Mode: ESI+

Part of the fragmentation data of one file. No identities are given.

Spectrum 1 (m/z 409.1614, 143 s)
strong (>30%): 409.1610
medium (5-30%): 399.1646 400.1605 404.1555 405.1595
weak (<5%): 406.1650

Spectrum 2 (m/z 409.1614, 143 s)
strong (>30%): 409.1560
medium (5-30%): 71.0591 86.0133 102.0360 177.0540 199.0361 203.0538 233.0278 246.9678 341.1113 365.1218 373.1389 391.1494

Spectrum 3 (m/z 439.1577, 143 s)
strong (>30%): 439.1577

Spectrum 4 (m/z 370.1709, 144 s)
strong (>30%): 370.1710

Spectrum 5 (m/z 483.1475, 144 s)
strong (>30%): 483.1476

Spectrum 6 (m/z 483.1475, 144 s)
strong (>30%): 483.1478
weak (<5%): 53.9165 143.8790 281.2987

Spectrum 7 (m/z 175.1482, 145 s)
strong (>30%): 175.1482

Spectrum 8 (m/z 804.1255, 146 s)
strong (>30%): 804.1253

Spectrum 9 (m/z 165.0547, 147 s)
strong (>30%): 165.0547

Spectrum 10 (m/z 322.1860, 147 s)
strong (>30%): 322.1860

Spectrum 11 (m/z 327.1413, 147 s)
strong (>30%): 327.1414

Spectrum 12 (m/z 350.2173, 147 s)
strong (>30%): 350.2173

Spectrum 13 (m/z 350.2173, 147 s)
strong (>30%): 94.9555 143.0152 207.2612 350.2159

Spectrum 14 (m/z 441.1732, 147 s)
strong (>30%): 441.1732

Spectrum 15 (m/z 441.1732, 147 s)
strong (>30%): 441.1736
weak (<5%): 216.8609 286.0182 398.0251

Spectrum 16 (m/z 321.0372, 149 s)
strong (>30%): 321.0373

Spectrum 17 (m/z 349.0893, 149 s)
strong (>30%): 349.0893

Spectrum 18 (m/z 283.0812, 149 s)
strong (>30%): 283.0811

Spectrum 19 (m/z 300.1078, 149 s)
strong (>30%): 300.1077

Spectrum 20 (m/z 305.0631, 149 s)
strong (>30%): 305.0630

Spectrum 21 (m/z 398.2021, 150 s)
strong (>30%): 398.2021

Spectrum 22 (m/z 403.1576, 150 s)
strong (>30%): 403.1576

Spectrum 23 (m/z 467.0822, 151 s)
strong (>30%): 467.0821

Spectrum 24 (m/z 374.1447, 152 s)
strong (>30%): 374.1447

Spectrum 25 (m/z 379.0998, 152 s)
strong (>30%): 379.0999

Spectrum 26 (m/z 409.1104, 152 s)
strong (>30%): 409.1104

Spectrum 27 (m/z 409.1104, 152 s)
strong (>30%): 409.1108
weak (<5%): 69.9652 199.0372 262.1116

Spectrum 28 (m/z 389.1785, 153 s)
strong (>30%): 389.1783

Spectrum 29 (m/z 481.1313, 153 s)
strong (>30%): 481.1313

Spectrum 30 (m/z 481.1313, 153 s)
strong (>30%): 481.1312
medium (5-30%): 53.4592
weak (<5%): 76.2761 96.8364 125.8245 344.3674

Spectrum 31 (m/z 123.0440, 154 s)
strong (>30%): 123.0438

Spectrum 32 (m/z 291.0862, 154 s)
strong (>30%): 291.0861

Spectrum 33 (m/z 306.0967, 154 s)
strong (>30%): 306.0965

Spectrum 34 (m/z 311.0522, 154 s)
strong (>30%): 311.0520

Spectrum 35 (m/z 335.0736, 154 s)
strong (>30%): 335.0734

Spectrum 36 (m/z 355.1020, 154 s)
strong (>30%): 355.1018

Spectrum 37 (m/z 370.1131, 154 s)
strong (>30%): 370.1129

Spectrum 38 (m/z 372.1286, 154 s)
strong (>30%): 372.1284

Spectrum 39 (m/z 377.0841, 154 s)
strong (>30%): 377.0839

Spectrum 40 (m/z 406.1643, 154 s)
strong (>30%): 406.1638
